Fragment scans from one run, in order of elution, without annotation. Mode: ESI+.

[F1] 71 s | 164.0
67.8 : 52;
87.7 : 53;
89.0 : 52;
91.1 : 50;
107.0 : 100;
116.0 : 46;
116.0 : 46;
118.9 : 57;
125.0 : 66;
127.9 : 58;
134.0 : 65;
134.9 : 41;
143.0 : 47;
144.0 : 43

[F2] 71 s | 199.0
104.8 : 29;
121.0 : 24;
122.1 : 33;
122.9 : 59;
135.0 : 26;
139.0 : 61;
156.9 : 28;
157.0 : 51;
158.0 : 24;
159.0 : 46;
168.0 : 26;
175.0 : 100;
176.0 : 26;
177.0 : 38

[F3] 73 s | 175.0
56.2 : 32;
67.6 : 32;
76.8 : 30;
99.0 : 35;
105.6 : 28;
118.7 : 28;
134.0 : 33;
134.9 : 27;
136.9 : 33;
139.0 : 100;
141.0 : 28;
157.0 : 85;
157.6 : 39;
175.0 : 54

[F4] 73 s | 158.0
98.0 : 25;
98.5 : 30;
107.0 : 40;
110.8 : 21;
112.5 : 30;
116.5 : 44;
116.9 : 24;
117.0 : 22;
118.0 : 26;
125.0 : 22;
134.0 : 100;
135.0 : 22;
136.9 : 23;
143.0 : 54

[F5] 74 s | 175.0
98.0 : 31;
116.0 : 31;
116.9 : 57;
117.0 : 43;
128.1 : 38;
133.1 : 31;
136.0 : 28;
139.0 : 100;
141.0 : 53;
155.0 : 32;
157.0 : 44;
164.0 : 34;
173.0 : 31;
175.0 : 77

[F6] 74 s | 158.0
89.0 : 64;
103.3 : 23;
107.0 : 22;
108.0 : 23;
116.0 : 27;
120.9 : 21;
125.0 : 58;
125.5 : 22;
126.0 : 32;
134.0 : 100;
134.9 : 39;
136.9 : 22;
143.0 : 25;
154.5 : 24

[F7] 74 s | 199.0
48.9 : 17;
52.1 : 19;
79.8 : 17;
139.0 : 35;
139.9 : 18;
142.2 : 20;
147.0 : 18;
157.0 : 75;
158.0 : 24;
159.0 : 27;
164.0 : 19;
175.0 : 100;
176.0 : 30;
183.0 : 21

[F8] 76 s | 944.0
49.1 : 12;
484.1 : 8;
507.5 : 28;
790.0 : 14;
869.1 : 3;
887.1 : 9;
919.0 : 5;
925.3 : 17;
927.5 : 6;
944.0 : 100

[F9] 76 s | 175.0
59.0 : 23;
116.0 : 23;
116.9 : 24;
117.0 : 22;
120.9 : 39;
133.0 : 24;
134.0 : 65;
139.0 : 68;
141.0 : 23;
157.0 : 100;
157.0 : 37;
158.0 : 22;
159.0 : 23;
175.0 : 57

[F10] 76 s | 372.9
178.3 : 40;
208.9 : 37;
271.4 : 37;
275.9 : 43;
285.2 : 38;
285.9 : 52;
302.9 : 46;
317.9 : 47;
318.9 : 74;
335.9 : 37;
336.9 : 65;
354.9 : 100;
366.9 : 47;
372.9 : 96

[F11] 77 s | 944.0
223.5 : 20;
566.3 : 39;
658.0 : 30;
672.6 : 43;
678.4 : 40;
696.2 : 25;
754.7 : 31;
774.7 : 37;
784.6 : 37;
876.6 : 26;
893.0 : 25;
903.6 : 34;
944.0 : 100;
944.1 : 18

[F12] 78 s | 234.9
63.8 : 27;
66.2 : 32;
135.6 : 27;
157.4 : 28;
168.9 : 72;
182.9 : 40;
186.9 : 30;
191.9 : 34;
198.9 : 100;
200.9 : 49;
204.9 : 31;
206.9 : 27;
214.9 : 28;
235.0 : 52

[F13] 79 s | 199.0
58.2 : 29;
90.0 : 28;
121.0 : 48;
134.9 : 28;
137.7 : 24;
139.0 : 97;
140.0 : 61;
157.0 : 57;
159.0 : 52;
175.0 : 100;
177.0 : 49;
183.4 : 28;
193.0 : 24;
194.9 : 25

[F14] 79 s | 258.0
107.0 : 57;
116.0 : 60;
119.8 : 59;
153.0 : 51;
180.9 : 48;
198.9 : 62;
199.4 : 54;
208.9 : 62;
216.9 : 99;
218.9 : 52;
230.9 : 55;
232.5 : 56;
232.9 : 57;
237.0 : 100

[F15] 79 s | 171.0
54.4 : 23;
56.6 : 42;
59.7 : 64;
98.0 : 47;
107.0 : 38;
116.9 : 100;
121.2 : 15;
129.6 : 5;
130.1 : 62;
134.0 : 53;
134.5 : 58;
134.9 : 43;
153.0 : 37;
171.0 : 23

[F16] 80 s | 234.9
134.9 : 40;
144.7 : 21;
154.0 : 20;
164.2 : 21;
168.9 : 42;
169.9 : 25;
180.9 : 49;
180.9 : 29;
183.9 : 23;
191.9 : 22;
198.9 : 40;
216.9 : 53;
233.0 : 21;
234.9 : 100

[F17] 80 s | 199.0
55.2 : 36;
57.7 : 35;
107.0 : 34;
112.4 : 34;
121.0 : 48;
123.0 : 55;
134.2 : 34;
139.0 : 80;
157.0 : 100;
159.0 : 88;
161.6 : 31;
162.9 : 33;
175.0 : 93;
177.0 : 67

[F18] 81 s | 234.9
85.4 : 26;
116.9 : 33;
125.0 : 26;
139.0 : 32;
143.0 : 25;
146.5 : 29;
178.9 : 24;
186.9 : 35;
191.9 : 26;
198.9 : 63;
208.9 : 100;
216.9 : 69;
218.4 : 24;
234.9 : 73

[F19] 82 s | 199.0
49.3 : 28;
74.2 : 25;
89.0 : 22;
118.1 : 21;
121.0 : 20;
139.0 : 69;
141.0 : 33;
157.0 : 100;
158.0 : 24;
159.0 : 43;
163.0 : 25;
171.0 : 22;
175.0 : 35;
186.9 : 22

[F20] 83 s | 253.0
96.5 : 16;
165.9 : 15;
183.3 : 15;
184.1 : 15;
186.9 : 23;
198.9 : 70;
199.9 : 33;
209.4 : 16;
216.9 : 66;
218.9 : 16;
229.9 : 19;
234.9 : 100;
237.0 : 19;
253.0 : 25

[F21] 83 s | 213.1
62.8 : 29;
85.8 : 27;
89.0 : 24;
116.0 : 52;
116.9 : 28;
118.9 : 27;
120.9 : 26;
125.0 : 42;
134.0 : 100;
134.5 : 28;
143.0 : 51;
167.0 : 27;
173.0 : 32;
185.1 : 29

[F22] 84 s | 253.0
79.6 : 17;
105.0 : 16;
157.0 : 16;
165.9 : 18;
168.9 : 19;
175.0 : 18;
183.9 : 17;
198.9 : 64;
212.1 : 16;
212.9 : 17;
216.9 : 55;
219.0 : 17;
235.0 : 100;
236.9 : 28

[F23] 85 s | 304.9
169.9 : 46;
176.9 : 49;
188.8 : 52;
198.9 : 48;
210.9 : 51;
211.9 : 55;
227.9 : 100;
232.9 : 53;
237.9 : 59;
245.9 : 42;
246.9 : 44;
263.9 : 45;
264.9 : 45;
290.9 : 52

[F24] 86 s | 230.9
107.9 : 43;
145.1 : 46;
157.0 : 100;
160.9 : 38;
168.9 : 35;
175.0 : 40;
179.9 : 39;
182.9 : 52;
191.9 : 41;
193.5 : 41;
200.9 : 52;
201.9 : 44;
202.9 : 47;
209.9 : 55

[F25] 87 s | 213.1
106.6 : 29;
107.0 : 30;
116.0 : 55;
125.0 : 29;
126.0 : 31;
134.0 : 100;
134.5 : 27;
135.0 : 35;
138.9 : 27;
143.0 : 27;
164.0 : 42;
171.0 : 26;
172.0 : 28;
176.9 : 26

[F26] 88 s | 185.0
108.3 : 31;
116.0 : 25;
125.0 : 29;
134.0 : 100;
134.5 : 26;
134.9 : 24;
135.0 : 28;
143.0 : 51;
153.0 : 51;
155.0 : 25;
164.5 : 26;
173.5 : 24;
175.0 : 39;
177.0 : 26

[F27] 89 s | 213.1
89.5 : 37;
98.2 : 37;
105.1 : 34;
113.0 : 33;
116.0 : 38;
126.0 : 59;
127.4 : 38;
134.0 : 100;
145.0 : 43;
147.0 : 37;
155.1 : 35;
157.0 : 34;
185.1 : 34;
204.0 : 37

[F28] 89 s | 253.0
155.0 : 15;
166.9 : 14;
182.9 : 17;
192.9 : 18;
198.9 : 75;
199.9 : 17;
207.0 : 15;
208.9 : 21;
216.9 : 39;
218.9 : 24;
222.9 : 17;
230.9 : 21;
235.0 : 100;
236.9 : 20

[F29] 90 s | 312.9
94.1 : 47;
129.6 : 40;
140.9 : 41;
231.4 : 46;
233.9 : 44;
234.9 : 36;
258.9 : 52;
259.9 : 83;
261.9 : 38;
273.9 : 40;
276.9 : 54;
286.9 : 100;
290.9 : 39;
294.9 : 66

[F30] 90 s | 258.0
62.8 : 44;
70.3 : 41;
110.1 : 41;
128.8 : 50;
134.9 : 41;
162.0 : 41;
162.6 : 39;
176.7 : 47;
176.9 : 47;
198.9 : 100;
201.9 : 41;
213.9 : 43;
253.0 : 47;
254.9 : 40

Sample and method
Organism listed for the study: Actinomyces
Mass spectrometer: maXis
Data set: ICBG Stuffs Upload
